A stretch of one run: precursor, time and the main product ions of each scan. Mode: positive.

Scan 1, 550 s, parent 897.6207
mz,intensity
189.1692,1
195.1022,1
209.1206,3
221.1148,2
235.1251,2
347.2182,4
403.2166,2
433.2236,1
489.2598,3
503.2756,2
519.1882,1
519.2579,8
520.2757,1
557.3544,3
559.2946,2
559.3641,5
560.3699,1
561.3281,2
573.3655,4
574.4051,2
585.3638,1
587.3601,4
588.3415,1
588.3715,1
603.3354,2
604.3273,1
605.2654,2
605.3481,7
606.3416,4
607.4085,2
827.5471,1
893.6378,2
894.6351,2
895.4829,2
895.5939,9
897.6186,100

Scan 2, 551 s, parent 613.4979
mz,intensity
177.0155,5
177.1538,3
178.0246,2
203.0696,2
221.1075,3
235.1308,25
236.1347,2
243.1355,3
244.1433,2
245.1131,12
246.1120,4
261.1440,3
263.1217,4
279.1875,2
279.2325,4
286.1852,3
301.2148,2
305.2048,3
317.2061,9
318.2165,4
319.2184,16
320.2235,3
321.2111,2
323.2094,2
331.1980,3
331.2212,3
333.2099,4
333.2368,7
345.1513,2
351.2531,3
545.3696,3
546.3439,2
546.3730,3
547.2949,7
611.4695,11
613.4979,100

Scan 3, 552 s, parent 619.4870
mz,intensity
161.1241,3
189.1576,3
209.1082,5
221.1150,3
235.1333,4
249.1492,3
263.1616,3
289.9440,3
321.1972,12
323.2191,12
325.2261,3
331.9483,4
335.2191,4
335.2582,3
347.2094,4
349.2314,20
350.2361,9
351.2465,11
352.2509,4
361.2326,4
363.2419,11
393.9841,4
415.9607,4
455.9804,3
456.0097,3
457.9783,3
475.9884,5
477.9899,12
539.9120,3
540.0085,18
558.0189,12
616.4550,5
616.4959,4
617.3597,6
617.4729,62
619.4889,100

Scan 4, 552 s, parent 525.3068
mz,intensity
107.0897,6
109.1050,5
135.1089,4
155.0322,12
155.0540,6
156.1116,4
217.1961,6
238.2470,4
250.2249,6
250.2624,5
473.4111,4
492.4507,4
522.3760,4
522.5955,16
523.4002,5
523.6035,9
525.3090,100

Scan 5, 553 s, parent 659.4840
mz,intensity
209.1142,3
221.1162,3
223.1328,2
225.1089,3
235.1329,5
237.1501,2
249.1438,2
261.1464,3
263.1184,2
265.1399,2
277.1372,3
291.1569,3
319.2290,2
333.2366,5
335.2425,2
347.2134,2
348.2550,2
349.2295,9
351.2588,3
363.2091,2
363.2502,2
364.2422,2
365.2272,6
365.2647,3
375.2310,2
377.2661,4
379.2406,2
459.3778,3
473.3812,2
503.3698,7
517.3865,2
627.4666,2
656.4821,2
657.3733,2
657.5012,17
659.4847,100

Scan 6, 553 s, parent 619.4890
mz,intensity
165.0921,3
209.1145,7
221.1123,3
249.1501,8
269.9394,3
287.9557,4
305.1929,3
308.2223,4
321.2066,7
323.2135,12
331.9574,4
335.2210,4
336.2152,3
338.2298,3
349.2332,31
350.2289,3
351.2361,11
351.9553,9
361.2209,6
363.2496,20
364.2614,5
393.9428,3
393.9774,7
413.9812,5
415.9692,6
455.9908,7
457.9913,3
475.9897,14
477.9915,10
478.9756,4
539.9451,5
540.0057,32
558.0089,6
616.4465,3
617.4752,73
619.4868,100

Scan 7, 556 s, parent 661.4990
mz,intensity
165.0889,5
179.1057,7
193.1208,20
195.1031,13
207.1362,27
209.0825,4
209.1139,26
210.1160,5
221.1143,24
222.1206,6
223.1290,10
225.1108,10
235.1296,30
236.1360,4
237.1422,11
249.1426,7
251.1240,58
252.1315,8
263.1598,7
265.1413,21
275.1237,5
279.1556,18
333.2384,18
334.2376,6
335.2524,4
349.2347,48
350.2351,9
351.2457,12
364.2457,6
365.2234,11
473.3962,8
503.3662,5
517.3815,7
658.4896,7
659.4889,83
661.4990,100

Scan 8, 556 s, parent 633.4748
mz,intensity
151.0773,5
165.0891,5
193.1225,6
207.1317,8
209.1155,20
221.1170,21
223.0943,22
235.1311,20
237.1068,35
238.1170,6
249.1478,14
249.1819,8
251.1246,39
252.1315,7
263.1602,6
263.1956,7
265.1403,51
266.1371,5
277.1390,6
279.1546,33
293.1676,29
294.1783,6
307.1868,20
319.2244,7
323.2234,5
333.2385,14
335.2176,11
336.2191,6
337.2320,22
338.2390,6
349.2300,55
350.2316,12
351.2428,19
630.3773,6
630.4788,36
631.4899,100

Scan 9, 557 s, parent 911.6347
mz,intensity
226.9537,1
331.1830,1
331.2173,1
333.2403,1
358.1512,1
377.2701,1
489.2920,1
501.2503,1
517.3135,1
531.3108,1
559.3690,3
560.3756,1
573.3468,2
574.3237,1
574.3654,1
575.3753,1
587.3718,1
599.3560,1
601.3481,1
601.3812,2
602.3810,1
615.4999,1
617.3628,1
618.3699,1
619.3752,2
841.5576,1
842.5767,1
883.5696,1
883.6147,1
907.6339,1
908.5885,1
908.6399,1
909.3974,1
909.5927,3
909.7079,2
911.6364,100

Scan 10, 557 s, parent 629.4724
mz,intensity
151.0485,2
207.1444,3
209.1161,9
221.1206,9
223.0932,9
235.1304,6
237.1111,7
249.1443,3
251.1142,7
265.1359,11
275.1383,2
277.1426,3
279.1568,18
291.1834,3
293.1711,10
307.1879,5
319.2209,13
321.2309,4
333.2305,7
335.2177,17
336.2198,6
337.2277,13
338.2499,3
347.2188,25
348.2191,7
349.1848,3
349.2349,20
350.2350,3
351.2545,4
363.2471,3
373.2260,2
563.4648,6
564.4727,2
626.4203,3
627.4648,6
629.4750,100

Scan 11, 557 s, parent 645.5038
mz,intensity
209.1140,2
249.1121,1
277.1436,1
333.2382,3
334.2347,1
347.2166,2
348.2204,1
349.2329,19
350.2353,4
351.2485,25
352.2531,6
353.2484,1
361.2322,1
543.3932,1
643.4892,20
645.5041,100

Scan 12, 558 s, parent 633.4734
mz,intensity
151.0752,9
165.0885,7
179.1095,11
193.1156,12
207.1331,8
209.1152,11
221.1149,64
222.1155,10
223.0944,82
235.1300,29
237.1075,68
238.1107,9
249.1459,16
249.1805,18
251.0878,7
251.1259,57
252.1317,7
265.1412,57
279.1529,51
280.1560,10
291.1602,8
293.1725,65
294.1790,8
307.1907,8
319.2288,7
333.2358,9
335.2201,11
337.2354,21
347.2221,8
349.1859,6
349.2311,50
351.2495,30
563.4683,10
630.4791,34
631.3922,9
631.4909,100

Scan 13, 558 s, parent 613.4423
mz,intensity
203.0691,4
221.1147,72
222.1183,10
235.1305,22
236.1330,5
243.1366,13
244.1407,3
245.1140,72
246.1207,17
249.1463,9
255.1705,3
263.1307,4
263.1643,4
271.1652,10
272.1676,3
286.1881,74
287.1924,13
303.2219,3
304.1923,3
317.2099,6
317.2466,10
318.2476,3
319.2209,17
320.2216,4
321.2379,100
322.2413,12
323.2167,3
329.2038,5
331.2156,4
333.2339,7
335.2501,3
345.1743,3
547.2949,7
548.2965,4
611.4268,4
611.4664,6

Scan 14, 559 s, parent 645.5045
mz,intensity
333.2385,2
347.2183,1
349.2330,18
350.2365,4
351.2482,62
352.2509,13
643.4903,14
645.5041,100

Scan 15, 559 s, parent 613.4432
mz,intensity
221.1145,23
235.1275,11
243.1345,5
245.1142,48
246.1180,10
249.1452,3
263.1207,3
263.1602,2
271.1649,9
286.1886,37
287.1956,6
303.2223,4
317.2408,7
319.2228,23
320.2256,5
321.2378,100
322.2398,13
329.1779,3
329.2132,5
331.2220,2
333.2346,4
343.1898,2
345.1636,3
547.2819,5
611.4511,4

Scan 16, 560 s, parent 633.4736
mz,intensity
137.0616,5
179.1046,10
193.1230,18
207.1347,12
209.1163,15
221.1158,68
222.1202,6
223.0949,100
224.0938,13
235.1321,21
237.1111,44
238.1143,11
249.1525,14
249.1784,13
251.1247,30
263.1623,6
265.1385,24
277.1399,7
279.1537,39
280.1575,7
293.1719,49
294.1718,6
305.2046,7
333.2414,7
335.2293,7
337.2331,14
348.2217,6
349.2310,29
350.2382,7
351.2499,45
352.2539,16
377.2591,5
563.4611,7
630.4770,24
631.3779,6
631.4896,70

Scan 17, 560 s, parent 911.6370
mz,intensity
135.1189,1
209.1162,1
257.1039,1
321.1834,1
332.2224,1
333.2396,1
351.2520,1
363.2173,1
375.2559,2
503.2820,2
559.3665,3
571.3295,2
571.3681,1
573.3458,3
575.3729,2
576.3574,1
587.3997,5
588.4044,1
601.3740,1
602.4131,1
617.3919,2
619.3193,1
619.3756,1
777.5792,1
840.6765,1
841.5270,2
841.5740,1
842.5546,1
845.6002,1
855.5994,1
907.6144,1
908.6738,2
909.5109,1
909.6161,3
909.7394,2
911.6354,100

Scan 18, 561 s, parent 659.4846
mz,intensity
195.1015,3
209.1140,10
221.1133,11
233.1475,4
235.1297,14
237.1132,14
247.1660,2
249.1449,4
251.1234,16
252.1282,3
263.1603,2
265.1416,3
275.1236,6
277.1405,100
278.1427,14
279.1465,4
291.1554,82
292.1573,15
293.1654,3
305.1730,6
319.1874,6
331.2077,3
331.2352,3
333.2048,4
333.2412,6
335.2516,3
349.2321,10
351.2518,7
361.2752,2
363.2374,2
365.2316,3
377.2682,2
589.4724,2
657.5015,7

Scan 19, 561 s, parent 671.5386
mz,intensity
188.1417,1
207.0990,1
209.1132,2
221.1158,1
235.0945,6
235.1339,2
236.1020,2
249.1062,1
253.2182,1
263.1295,1
263.1626,1
320.1984,1
321.2376,1
322.2290,1
333.2058,1
333.2411,2
334.2308,1
335.2408,3
335.2609,3
336.2527,1
343.2079,1
349.2387,1
361.2344,2
363.2343,2
377.2407,2
378.2640,4
379.2187,3
379.2457,5
547.2820,1
607.4844,2
607.5176,2
616.4729,1
641.4749,1
668.4962,2
669.5025,6
671.5390,100

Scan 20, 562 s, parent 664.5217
mz,intensity
180.1144,6
191.1436,6
195.0987,17
207.1358,7
209.1143,100
210.1192,10
221.1143,62
222.1194,9
223.1312,5
225.1107,6
235.1308,71
236.1359,6
237.1082,22
237.1487,10
238.1173,8
239.1272,7
249.1415,10
251.1248,31
252.1296,8
263.1612,10
277.1388,13
278.1399,10
279.1454,9
291.1522,8
292.1597,16
293.1559,8
333.1775,5
333.2344,25
334.2408,8
335.2527,15
349.2397,12
351.2466,26
352.2504,6
353.2625,5
661.5047,34
662.5031,25

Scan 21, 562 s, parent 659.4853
mz,intensity
209.1149,5
221.1160,7
233.1496,4
235.1299,9
237.1108,4
249.1478,3
251.1229,5
263.1646,2
275.1253,3
277.1400,100
278.1435,14
279.1535,3
291.1553,67
292.1580,13
293.1651,2
305.1707,6
319.1854,4
331.2215,3
333.2365,4
349.2378,4
351.2495,4
657.4991,4

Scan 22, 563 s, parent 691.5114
mz,intensity
184.0722,10
207.1342,5
209.1160,5
211.0977,6
221.1140,24
223.0963,24
223.1315,34
225.1098,8
235.1286,38
236.1344,6
237.1045,5
237.1461,14
249.1473,5
251.1246,7
263.1586,5
265.1402,8
267.1182,20
281.1351,49
282.1374,6
283.1461,5
295.1511,100
296.1538,11
307.2225,8
309.1680,12
323.1847,6
349.2314,16
351.2390,5
363.2468,6
375.2874,12
376.2908,7
381.2572,7
395.2402,5
531.4000,5
687.5430,8
688.5432,36
689.5318,80

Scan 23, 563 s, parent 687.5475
mz,intensity
184.0738,7
209.1115,3
221.1147,10
223.0958,7
223.1234,4
235.1278,9
237.1456,5
249.1481,3
251.1232,4
267.1219,4
281.1370,12
293.1698,4
295.1520,23
309.1701,4
319.1965,3
319.2259,4
321.2386,4
333.2369,5
335.2539,13
349.2328,7
351.2435,3
363.2449,7
365.2204,4
375.2853,28
376.2609,3
376.2932,7
381.2617,3
389.2896,3
390.2971,4
391.2404,5
393.2567,3
619.4894,5
684.5274,5
685.4260,3
685.5089,9
687.5518,100

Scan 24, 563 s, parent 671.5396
mz,intensity
191.1412,3
194.0885,3
207.1008,3
222.1226,3
235.0933,18
235.1344,4
236.0980,3
237.1438,3
247.1634,3
265.1437,3
319.2218,19
320.2139,3
321.2398,4
331.2273,3
333.1956,3
333.2378,7
335.2509,5
349.2415,3
351.1749,3
351.2493,3
361.2185,3
361.2454,5
363.2574,3
365.2667,4
375.2484,3
377.2023,2
377.2284,3
378.2574,4
379.2182,5
379.2412,5
381.2200,3
387.2502,3
391.1933,3
668.4963,3
669.5025,12
671.5331,100

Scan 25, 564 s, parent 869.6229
mz,intensity
333.2373,1
489.2920,2
490.2907,1
559.3705,8
560.3718,3
561.3784,1
799.5476,1
800.5472,1
867.6025,1
869.6213,100

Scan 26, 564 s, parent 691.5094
mz,intensity
179.1063,9
184.0737,12
207.1335,14
209.1156,22
221.1150,87
222.1138,8
223.0951,74
223.1297,51
225.1102,6
235.1314,48
237.1147,12
237.1421,20
249.1451,9
251.1271,9
251.1579,6
263.1543,9
265.1380,8
267.1196,32
281.1347,71
282.1340,11
295.1515,100
296.1526,19
307.2208,19
309.1641,11
335.2528,6
349.2303,28
350.2382,9
351.2459,9
375.2825,8
376.2791,8
381.2442,8
545.4175,6
687.5590,10
688.5511,47
689.5392,72
691.5116,27

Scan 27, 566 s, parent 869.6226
mz,intensity
333.2372,1
489.2929,1
559.3709,7
560.3743,2
799.5452,1
800.5535,1
869.6230,100

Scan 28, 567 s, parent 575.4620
mz,intensity
112.0901,2
124.0883,2
128.1110,2
133.1048,2
207.2126,2
225.1285,3
236.2012,2
265.2245,3
269.2261,2
270.9406,2
292.2312,2
304.2194,2
305.2077,4
319.2276,2
331.1600,2
331.1988,7
333.2373,68
334.2366,14
335.2065,3
335.2527,11
336.2472,5
507.4684,2
573.3668,2
573.4386,11
573.5073,4
575.4597,100

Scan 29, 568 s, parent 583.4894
mz,intensity
125.1023,1
135.0002,1
140.1062,1
147.1129,1
163.0744,1
221.1168,1
243.0744,1
244.2060,1
247.1055,1
265.2537,1
272.2098,1
291.1965,1
293.2054,1
303.2024,1
304.2266,1
305.2024,3
315.2069,1
317.0891,1
317.1404,2
317.2386,1
322.2325,3
329.2075,2
331.2249,9
333.2314,2
403.2053,1
451.2508,1
581.3522,1
581.4625,2
583.4886,100

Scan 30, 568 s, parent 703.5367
mz,intensity
135.0024,15
209.1122,21
221.0683,14
221.1112,21
223.1328,16
226.9565,16
235.1275,15
249.1485,25
251.1274,14
262.1792,20
265.1463,15
289.1813,14
291.1527,16
321.1778,21
325.1552,20
333.2440,30
334.2420,18
349.1847,17
349.2401,26
364.2489,16
375.2851,19
381.2286,26
382.2243,16
407.2455,20
407.2711,16
408.2833,15
409.2508,21
409.2956,14
633.5048,24
634.5116,18
635.5178,61
636.5249,14
645.5035,26
700.5316,15
700.5665,20
701.5325,100

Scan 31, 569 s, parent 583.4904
mz,intensity
106.0768,1
143.1072,1
200.9607,1
205.1917,1
244.2073,1
282.2887,1
284.9713,1
285.2440,1
290.2166,1
291.1980,1
292.2105,1
293.2159,1
304.2276,2
305.1451,1
305.2101,2
317.1020,1
317.1360,1
318.1335,1
319.1483,1
319.2195,1
321.2432,1
322.2437,1
329.2053,1
331.0505,1
331.1585,2
331.2234,8
333.2448,1
337.2634,1
401.3620,1
451.2931,1
513.3914,1
517.0859,1
530.3874,1
581.3530,1
581.4695,1
583.4904,100

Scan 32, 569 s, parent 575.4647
mz,intensity
135.1178,2
139.1096,2
151.0663,2
179.1882,2
205.0512,2
249.1759,2
281.1328,2
284.9720,2
294.1783,2
305.2126,10
306.2170,4
319.2241,8
320.2041,2
331.2177,5
332.2111,3
333.2404,76
334.2404,14
335.2511,9
375.2817,2
446.3638,2
573.3986,3
573.4493,5
573.4911,5
575.4601,100

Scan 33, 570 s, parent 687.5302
mz,intensity
165.0856,7
179.1116,9
184.0754,16
193.1209,6
195.1020,7
209.0759,9
221.1145,21
223.0933,61
235.1340,19
237.1079,9
249.1408,9
265.1367,12
267.1120,6
295.1501,8
307.2268,13
333.2019,9
333.2300,20
347.2054,8
349.1849,6
349.2304,28
351.2415,16
363.2467,10
365.2301,7
375.2857,17
377.2678,8
390.2813,8
391.2697,8
393.2459,7
393.2875,6
616.4984,8
684.4617,7
684.5382,7
685.4364,14
685.4917,23
685.5380,25
687.5276,100

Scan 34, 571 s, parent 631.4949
mz,intensity
153.0531,4
158.9685,6
181.0464,9
209.1155,5
221.1123,10
223.0939,8
226.9505,6
237.1059,5
237.1521,5
249.1514,4
251.1067,4
279.0869,4
317.2462,10
319.2258,7
321.2283,14
333.2409,8
335.2192,8
335.2566,8
337.2325,21
338.2327,4
347.1657,4
347.2150,14
349.1921,5
349.2332,14
350.2306,4
351.2499,8
363.2487,6
377.2621,8
561.3025,7
561.4420,5
562.3084,5
628.4012,7
628.4770,12
629.3505,5
629.5093,55
631.4971,100

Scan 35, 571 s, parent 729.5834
mz,intensity
158.9653,2
209.1191,3
221.1192,3
262.1810,2
263.2354,2
289.2119,2
317.2484,5
319.2199,2
331.2110,2
333.2425,2
347.1792,3
349.1993,4
349.2363,2
351.1642,2
351.1877,2
351.2450,3
403.2692,5
416.2885,2
433.2833,2
434.2907,2
435.2787,6
513.3793,2
590.4542,2
595.4240,2
659.5152,2
660.5229,2
661.4868,4
661.5459,2
662.5336,2
663.5239,2
685.4467,3
686.4423,3
726.5577,2
727.4254,2
727.5184,4
729.5867,100

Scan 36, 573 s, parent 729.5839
mz,intensity
221.1080,4
255.1252,2
291.1472,2
305.1789,3
307.1471,3
317.2391,3
319.2217,2
321.1573,3
321.1904,3
333.2435,4
334.2419,4
335.2564,2
347.2141,4
349.1954,4
349.2361,3
379.2002,5
383.3206,3
433.2532,3
433.2971,5
434.2860,3
435.2711,6
437.2726,2
437.3051,3
445.2865,3
547.2935,2
591.5018,4
595.4324,3
659.5300,5
661.5411,7
662.5317,3
663.5567,2
726.5527,4
727.4614,9
727.5513,7
727.6676,2
729.5836,100

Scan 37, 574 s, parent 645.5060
mz,intensity
209.1171,9
210.1207,1
221.1146,2
235.1212,1
237.1069,1
261.1408,2
263.1555,1
264.1647,1
277.1057,1
277.1385,1
293.1736,1
331.2252,2
333.2376,3
334.2333,1
335.2499,2
347.2043,1
349.2317,24
350.2372,4
351.2503,20
352.1990,1
352.2530,4
353.2260,1
353.2662,3
359.2209,1
361.2348,1
363.2096,2
363.2515,8
364.2530,2
365.2629,1
381.2531,1
389.2793,1
577.4732,1
642.4612,1
643.4136,2
643.4877,9
645.5057,100

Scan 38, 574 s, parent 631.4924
mz,intensity
209.1166,8
223.0939,3
226.9514,5
263.1219,3
263.1622,2
265.0738,3
265.1096,2
280.2315,2
317.2448,11
318.2454,4
319.2195,7
320.2174,5
321.2354,5
322.2349,2
331.2198,2
333.2432,7
334.2424,5
335.2310,6
335.2546,5
337.2385,5
338.2397,2
347.1600,2
347.2198,16
348.1857,2
348.2411,4
349.2348,6
351.2523,3
352.2465,2
363.2430,11
364.2516,3
377.2541,4
561.3070,4
628.4882,5
629.3882,3
629.5070,24
631.4883,100

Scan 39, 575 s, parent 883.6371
mz,intensity
107.9715,2
158.9697,4
221.1110,2
223.0943,3
224.0906,2
226.9544,7
270.9777,3
319.2254,2
333.1950,2
333.2361,5
401.2477,2
431.2485,2
461.2100,4
462.2292,2
475.2369,3
489.2843,4
523.3574,2
545.3694,2
547.2975,3
547.3550,2
559.3511,4
573.3954,9
574.3827,3
575.4013,2
593.3749,4
613.4678,3
615.4974,2
747.5679,2
813.5600,2
813.6772,2
814.6530,2
815.6439,3
816.6308,2
881.5806,2
881.6296,3
883.6348,100

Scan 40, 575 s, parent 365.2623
mz,intensity
97.0998,6
158.9435,6
158.9672,12
172.9837,5
203.1815,5
226.9586,6
363.1935,11
363.2247,8
365.2598,100

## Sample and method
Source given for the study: animalia
Acquired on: maXis
Preparation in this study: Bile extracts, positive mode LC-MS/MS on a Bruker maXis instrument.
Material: bile
Method: positive mode LC-MS/MS, maXis
Data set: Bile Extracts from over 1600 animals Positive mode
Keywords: Bile Acids, Animals, Bile Salts
